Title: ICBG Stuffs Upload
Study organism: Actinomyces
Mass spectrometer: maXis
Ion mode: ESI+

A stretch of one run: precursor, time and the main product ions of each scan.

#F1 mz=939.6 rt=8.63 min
strong (>30%): 939.6
medium (5-30%): 939.7 891.9 879.7 780.7 701.6 660.8 466.3 422.3 227.0 219.2 185.4 159.0 142.3

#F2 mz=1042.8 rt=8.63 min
strong (>30%): 430.9 362.9 227.0 159.0 51.5
medium (5-30%): 929.7 660.5 578.8 571.9 499.5 437.2 294.9 228.0 201.0

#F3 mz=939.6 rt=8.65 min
strong (>30%): 939.6
medium (5-30%): 889.2 706.8 662.6 661.4 578.1 321.1 271.2 227.0 159.0 123.0 104.4 97.2 91.0

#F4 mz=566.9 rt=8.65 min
strong (>30%): 564.4 227.0 159.0
medium (5-30%): 499.3 438.2 334.3 230.9 228.0 160.0 132.5 107.1 91.0 60.3 53.0

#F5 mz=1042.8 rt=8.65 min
strong (>30%): 566.9 498.9 430.9 362.9 228.0 227.0 159.0
medium (5-30%): 839.6 541.2 507.2 465.2 363.2 302.2 104.6

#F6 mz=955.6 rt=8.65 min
strong (>30%): 955.6
medium (5-30%): 953.6 897.7 803.7 749.5 660.9 636.5 577.4 528.4 439.1 379.9 209.1 184.1 159.0

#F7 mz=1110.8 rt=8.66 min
strong (>30%): 430.9 294.9 226.9
medium (5-30%): 1110.9 724.0 686.4 566.9 498.9 398.3 227.0 200.9 159.0 75.8 61.4

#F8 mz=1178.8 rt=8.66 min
strong (>30%): 362.9 294.9 227.0
medium (5-30%): 828.4 699.4 634.9 492.9 404.0 307.6 228.0 216.9 201.1 159.0 117.7

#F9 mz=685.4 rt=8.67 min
strong (>30%): 685.4
medium (5-30%): 685.5 683.8 683.6 683.4 669.2 629.4 542.5 512.8 496.3 312.4 226.9 191.1 159.0

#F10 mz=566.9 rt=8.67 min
strong (>30%): 227.0 159.0
medium (5-30%): 565.4 563.4 563.4 548.0 532.4 505.3 341.2 232.9 228.0 163.0 161.0 89.3

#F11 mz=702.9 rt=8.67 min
strong (>30%): 227.0 159.0
medium (5-30%): 703.1 702.8 699.0 678.7 677.8 517.5 450.4 413.3 362.9 301.2 166.3 63.5

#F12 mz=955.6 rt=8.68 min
strong (>30%): 955.6 953.7 949.2 752.9 685.4 434.9 418.2 346.8 308.2 298.9 297.2 167.1 159.0 84.3

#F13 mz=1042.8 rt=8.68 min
strong (>30%): 430.9 362.9 226.9 159.0
medium (5-30%): 881.6 776.4 685.4 592.8 566.9 520.2 503.3 480.9 262.1 52.3

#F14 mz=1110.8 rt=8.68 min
strong (>30%): 430.9 362.9 227.0
medium (5-30%): 669.6 634.9 566.9 563.4 498.9 498.9 441.3 311.5 228.0 217.7 159.0

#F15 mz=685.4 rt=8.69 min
strong (>30%): 685.4
medium (5-30%): 685.6 685.5 683.6 683.4 675.6 670.7 623.6 573.4 415.9 350.2 252.3 230.9 159.0

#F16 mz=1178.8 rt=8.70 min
strong (>30%): 566.9 362.9 294.9 227.0 227.0 159.0
medium (5-30%): 647.6 567.9 566.9 515.4 469.3 430.9 259.2 174.7

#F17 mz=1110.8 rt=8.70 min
strong (>30%): 566.9 498.9 430.9 362.9 227.0 159.0
medium (5-30%): 1099.4 859.0 498.9 482.2 291.1 224.6 161.0 64.3

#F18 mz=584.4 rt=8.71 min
strong (>30%): 584.4 582.4 509.3 441.3 227.0 169.1
medium (5-30%): 584.0 582.9 581.4 564.0 447.4 296.3 244.0 108.0

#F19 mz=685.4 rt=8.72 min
strong (>30%): 685.4
medium (5-30%): 685.6 685.6 685.5 683.6 683.5 671.0 536.7 479.3 437.8 235.1 226.9 185.1 145.0

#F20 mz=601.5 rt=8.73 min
strong (>30%): 601.5 601.5 599.6 599.4 238.2 226.9 159.0
medium (5-30%): 598.8 559.3 531.4 488.4 474.4 375.3 351.2

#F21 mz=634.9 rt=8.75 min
strong (>30%): 227.0 159.0
medium (5-30%): 631.8 631.4 610.7 580.4 569.7 501.0 451.4 277.2 247.2 220.9 184.4 132.1

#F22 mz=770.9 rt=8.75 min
strong (>30%): 362.9 227.0 159.0
medium (5-30%): 768.7 767.7 767.5 634.9 628.5 294.9 250.2 228.0 227.1 192.1 110.7

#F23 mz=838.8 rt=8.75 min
strong (>30%): 227.0 159.0
medium (5-30%): 838.7 581.9 498.9 430.9 403.2 365.2 294.9 288.1 228.0 150.0 147.1 75.6

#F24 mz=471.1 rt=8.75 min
strong (>30%): 172.1 116.1
medium (5-30%): 471.4 469.4 398.9 321.1 286.0 263.8 218.1 192.2 135.0 129.2 76.6 73.0

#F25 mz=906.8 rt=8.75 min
strong (>30%): 430.9 362.9 227.0 159.0
medium (5-30%): 508.9 424.2 369.2 294.9 238.9 228.0 227.0 195.1 112.7 96.3

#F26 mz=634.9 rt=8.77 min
strong (>30%): 598.9 226.9 159.0
medium (5-30%): 635.0 631.7 568.3 437.2 329.0 302.2 294.9 231.0 217.0 159.0 91.0

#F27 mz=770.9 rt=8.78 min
strong (>30%): 362.9 362.9 227.0
medium (5-30%): 767.6 538.8 228.0 218.6 159.0 139.1 135.0 117.1 111.0 91.0 65.7

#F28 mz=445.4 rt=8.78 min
strong (>30%): 445.4 445.3 445.2 443.2 376.9 323.2 309.1 272.2 243.9 185.1 176.0 163.1 159.0 117.7

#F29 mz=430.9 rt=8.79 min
strong (>30%): 227.0 182.9 159.0
medium (5-30%): 431.2 429.3 411.2 401.3 322.9 311.3 275.2 264.1 227.9 221.1 158.5

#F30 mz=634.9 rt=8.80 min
strong (>30%): 227.0 159.0
medium (5-30%): 635.2 634.8 634.7 631.5 376.9 362.9 343.2 294.9 283.2 127.2 125.1 62.2

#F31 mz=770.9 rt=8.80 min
strong (>30%): 227.0 159.0
medium (5-30%): 770.7 767.5 745.5 653.4 430.9 362.9 298.9 294.9 229.0 216.9 158.8 96.1

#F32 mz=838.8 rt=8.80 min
strong (>30%): 362.9 227.0 159.0
medium (5-30%): 837.2 836.6 498.9 430.9 366.9 307.1 294.9 176.1 176.0 159.0 75.0

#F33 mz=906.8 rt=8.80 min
strong (>30%): 362.9 227.0
medium (5-30%): 632.4 618.3 546.8 533.1 430.9 411.3 370.8 349.7 294.9 263.0 159.0 48.2

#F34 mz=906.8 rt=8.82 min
strong (>30%): 362.9 227.0 159.0
medium (5-30%): 887.1 733.6 603.8 498.9 430.9 365.0 363.9 311.3 177.4 51.3 46.7

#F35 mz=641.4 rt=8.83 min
strong (>30%): 641.4 371.2 226.9
medium (5-30%): 641.6 641.2 639.4 639.4 638.9 538.0 375.2 253.0 215.1 199.9 135.0

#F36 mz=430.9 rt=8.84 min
strong (>30%): 429.3 371.1 255.2 227.0 159.0 93.5
medium (5-30%): 431.3 429.3 374.2 359.3 329.2 273.0 226.0 192.1

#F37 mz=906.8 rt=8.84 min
strong (>30%): 430.9 362.9 294.9 227.0 159.0
medium (5-30%): 904.1 781.5 503.2 501.4 329.2 209.1 174.9 135.1 94.4

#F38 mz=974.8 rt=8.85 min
strong (>30%): 430.9 362.9 227.0
medium (5-30%): 634.9 498.9 329.2 311.1 309.1 294.9 228.0 207.1 159.0 79.3 66.1

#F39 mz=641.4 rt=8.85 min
strong (>30%): 641.4 639.4 227.0
medium (5-30%): 641.6 638.4 634.8 621.9 590.9 581.5 554.3 371.2 350.8 283.3 230.9

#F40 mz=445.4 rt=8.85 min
strong (>30%): 445.4 443.3 443.2 443.2 428.3 334.7 248.1 243.9 215.1 179.0 174.9 169.1 159.0 69.1

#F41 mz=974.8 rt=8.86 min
strong (>30%): 227.0
medium (5-30%): 652.4 565.3 498.9 458.3 444.2 430.9 362.9 298.9 294.9 244.0 228.0 162.3 159.0

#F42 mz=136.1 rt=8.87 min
strong (>30%): 136.1 122.1 121.1 120.1 109.1 106.1 89.1
medium (5-30%): 79.8 52.8

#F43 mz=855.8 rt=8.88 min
strong (>30%): 854.1 853.8 805.8 766.5 556.9 362.9 311.9 243.9 242.9 227.0 159.0 133.0 129.9 61.8

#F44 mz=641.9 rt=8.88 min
strong (>30%): 642.2 641.9 641.6 641.6 640.4 637.9 632.6 617.1 467.4 371.2 331.8 331.2 312.3 226.8

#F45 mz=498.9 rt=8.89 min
strong (>30%): 496.8 443.3 313.1 301.2 298.9 297.1 227.0 184.9 159.0 137.1 134.1 113.7 91.0
medium (5-30%): 441.3

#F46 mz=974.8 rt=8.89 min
strong (>30%): 430.9 362.9 227.0 159.0
medium (5-30%): 974.8 707.7 660.8 498.9 301.2 294.9 243.9 185.6 135.0 75.5

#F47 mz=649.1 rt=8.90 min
strong (>30%): 649.5 649.4 648.9 647.4 604.0 581.0 269.1 255.2 245.2 241.9 226.9 190.1 159.0 93.0

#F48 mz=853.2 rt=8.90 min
strong (>30%): 227.0 159.0
medium (5-30%): 853.2 799.8 786.6 783.8 430.9 400.3 399.9 294.9 255.2 244.9 166.3 58.0

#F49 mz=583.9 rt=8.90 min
strong (>30%): 581.4 496.3 482.3 357.3 287.1 273.1 264.9 228.0 227.0 222.9 189.1 177.0 159.0 156.1

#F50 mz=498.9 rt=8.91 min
strong (>30%): 298.9 159.0
medium (5-30%): 443.3 367.9 343.1 280.1 227.9 226.9 110.2 108.8 91.0 71.4 70.9 50.9

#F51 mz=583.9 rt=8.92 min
strong (>30%): 583.9 582.4 581.9 581.8 453.3 319.2 301.9 243.9 243.9 227.1 226.9 159.0 71.6 69.6

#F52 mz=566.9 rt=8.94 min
strong (>30%): 227.0 159.0
medium (5-30%): 565.3 564.4 563.4 363.2 357.2 297.1 270.9 244.9 162.9 135.0 96.0 91.0

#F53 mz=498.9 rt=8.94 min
strong (>30%): 227.0 159.0
medium (5-30%): 497.3 496.8 496.3 416.3 344.8 303.2 205.1 191.1 159.0 118.3 110.8 50.4

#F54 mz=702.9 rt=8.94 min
strong (>30%): 227.0 159.0
medium (5-30%): 700.6 664.4 611.8 592.1 429.3 362.9 295.0 265.1 171.7 100.2 84.2 53.9

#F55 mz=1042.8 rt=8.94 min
strong (>30%): 227.0
medium (5-30%): 1042.7 566.9 498.9 481.2 430.9 362.9 228.0 217.0 181.9 159.0 157.1 74.9 54.1

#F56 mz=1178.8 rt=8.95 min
strong (>30%): 634.9 430.9 362.9 294.9 227.0
medium (5-30%): 975.0 969.5 818.8 654.5 567.9 430.9 159.0 135.1 88.0

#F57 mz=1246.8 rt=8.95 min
strong (>30%): 362.9 227.0 159.0
medium (5-30%): 722.3 658.2 566.9 437.2 430.9 372.2 316.3 294.9 159.0 159.0 91.0

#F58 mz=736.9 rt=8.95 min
strong (>30%): 227.0 159.0
medium (5-30%): 737.0 736.5 735.3 700.4 560.4 435.8 381.3 312.9 241.0 235.2 220.7 183.1

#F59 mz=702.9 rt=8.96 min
strong (>30%): 227.0 159.0
medium (5-30%): 699.9 699.5 699.5 682.1 632.2 362.9 230.9 228.0 188.9 135.0 92.0 55.7

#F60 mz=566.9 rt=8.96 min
strong (>30%): 227.0 159.0 91.0
medium (5-30%): 476.4 299.9 263.1 230.9 160.0 145.1 125.6 117.6 92.0 86.7 53.5

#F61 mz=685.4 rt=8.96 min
strong (>30%): 685.4
medium (5-30%): 685.6 683.6 683.5 682.8 670.4 639.2 440.1 395.3 349.2 334.1 252.9 203.0 123.0

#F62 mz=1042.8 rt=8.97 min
strong (>30%): 226.9
medium (5-30%): 498.9 437.2 431.9 430.9 371.2 362.9 351.2 293.9 203.0 174.1 159.0 116.1 103.3

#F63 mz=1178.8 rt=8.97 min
strong (>30%): 498.9 430.9 362.9 227.0
medium (5-30%): 634.9 630.9 499.9 439.1 412.3 308.0 159.0 152.7 82.4 62.2

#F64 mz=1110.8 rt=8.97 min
strong (>30%): 430.9 362.9 227.0
medium (5-30%): 659.5 634.9 633.4 447.9 431.9 401.3 294.9 242.5 198.0 163.1 159.0

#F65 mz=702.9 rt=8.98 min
strong (>30%): 226.9 159.0
medium (5-30%): 700.5 699.7 699.4 678.8 648.9 435.0 237.1 228.0 177.2 102.1 95.1 74.7

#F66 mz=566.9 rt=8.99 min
strong (>30%): 227.0 159.0
medium (5-30%): 565.4 564.3 563.4 527.4 470.3 255.1 228.0 161.0 101.7 91.0 87.4 66.7

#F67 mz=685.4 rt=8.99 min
strong (>30%): 685.4
medium (5-30%): 685.5 683.7 683.6 683.5 682.5 667.5 620.1 515.3 396.0 277.1 184.9 159.0 45.8

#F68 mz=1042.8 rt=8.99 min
strong (>30%): 227.0
medium (5-30%): 855.8 725.8 578.9 566.9 498.9 430.9 377.3 362.9 330.9 242.9 179.1 147.6 125.9

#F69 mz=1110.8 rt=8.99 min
strong (>30%): 227.0 159.0
medium (5-30%): 1074.9 882.3 634.9 585.9 566.9 498.9 430.9 362.9 298.9 270.9 242.9 194.8

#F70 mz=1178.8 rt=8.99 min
strong (>30%): 1154.6 1023.6 857.3 826.8 554.9 431.0 430.9 362.9 361.2 284.3 236.1 227.0 164.0 133.0

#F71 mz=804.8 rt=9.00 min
strong (>30%): 226.9 159.0
medium (5-30%): 529.5 441.5 427.2 362.9 345.2 301.8 299.2 275.2 235.2 160.0 149.0 135.0

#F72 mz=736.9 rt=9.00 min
strong (>30%): 734.6 670.4 605.5 494.4 434.9 362.9 298.9 230.9 228.0 227.0 159.0
medium (5-30%): 215.0 187.1 91.0

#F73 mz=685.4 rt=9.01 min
strong (>30%): 685.4
medium (5-30%): 685.5 683.6 683.6 683.5 664.8 562.7 559.5 529.5 479.1 362.9 311.1 263.0 176.0

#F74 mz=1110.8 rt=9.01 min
strong (>30%): 634.9 566.9 498.9 430.9 362.9 227.0 226.9 159.0
medium (5-30%): 792.8 499.0 294.9 220.1 109.1 97.5

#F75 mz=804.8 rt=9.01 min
strong (>30%): 803.2 226.9 159.0
medium (5-30%): 783.5 566.9 537.4 445.4 430.9 427.1 415.2 403.8 362.9 335.2 177.2

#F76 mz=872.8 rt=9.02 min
strong (>30%): 852.5 634.9 479.8 327.1 292.0 283.0 227.0 159.0 59.4
medium (5-30%): 542.9 438.3 430.9 330.2 310.5

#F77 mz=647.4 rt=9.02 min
strong (>30%): 647.4 645.9 643.9 613.4 611.4 590.1 560.4 531.3 513.9 511.4 475.4 339.2 298.9 226.9

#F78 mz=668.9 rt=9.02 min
strong (>30%): 227.0 159.0
medium (5-30%): 668.9 649.1 647.4 633.9 512.4 479.4 466.2 330.2 320.9 216.9 206.1 60.7

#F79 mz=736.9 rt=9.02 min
strong (>30%): 430.9 245.1 226.9 159.0
medium (5-30%): 736.5 711.1 702.4 678.5 666.4 371.2 252.9 130.0 82.5 66.6

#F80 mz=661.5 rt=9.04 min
strong (>30%): 661.5 661.5 640.4 527.4 469.8 387.3 252.9 226.9 184.9 184.9 162.9 162.1 159.0 112.8

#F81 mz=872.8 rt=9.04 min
strong (>30%): 566.1 430.9 305.2 227.0 159.0
medium (5-30%): 869.7 389.4 389.3 389.2 362.9 271.0 91.0 62.4 48.2

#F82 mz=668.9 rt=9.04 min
strong (>30%): 649.1 635.4 542.9 395.1 278.7 226.9 159.0
medium (5-30%): 666.9 526.8 519.4 518.2 474.8 283.3 161.0

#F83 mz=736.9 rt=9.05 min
strong (>30%): 227.0
medium (5-30%): 736.5 733.6 720.5 712.1 362.9 348.2 228.0 199.1 185.4 159.0 159.0 127.2 81.5

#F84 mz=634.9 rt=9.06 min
strong (>30%): 227.0 159.0
medium (5-30%): 624.2 598.4 572.4 563.5 464.4 430.9 429.3 314.2 231.9 155.8 87.1 76.0

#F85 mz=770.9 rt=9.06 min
strong (>30%): 227.0 159.0
medium (5-30%): 770.5 767.7 745.4 738.5 664.1 430.9 362.9 294.9 228.0 217.1 170.9 170.9

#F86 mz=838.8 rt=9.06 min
strong (>30%): 226.9
medium (5-30%): 781.6 566.9 498.9 431.9 430.9 362.9 309.0 198.1 169.1 159.0 91.0 87.5 56.3

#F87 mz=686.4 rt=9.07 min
strong (>30%): 686.6 686.4 684.6 683.6 683.5 626.5 252.8 227.0 159.0 135.0
medium (5-30%): 640.6 623.5 487.4 187.1

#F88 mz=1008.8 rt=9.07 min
strong (>30%): 227.0
medium (5-30%): 838.8 694.8 531.4 430.9 412.3 406.9 362.9 294.9 266.0 229.0 227.0 159.0 107.0

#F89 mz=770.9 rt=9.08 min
strong (>30%): 227.0 159.0
medium (5-30%): 767.7 541.4 491.9 482.2 434.9 430.9 362.9 294.9 227.9 91.0
weak (<5%): 78.7 50.5

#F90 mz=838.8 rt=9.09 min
strong (>30%): 362.9 227.0
medium (5-30%): 837.1 498.9 430.9 377.3 373.2 364.9 294.9 252.0 191.2 160.0 159.0 151.0

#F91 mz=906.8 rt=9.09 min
strong (>30%): 362.9 226.9 159.0
medium (5-30%): 906.6 645.5 433.2 430.9 363.9 294.9 242.9 229.0 228.0 160.0 123.0
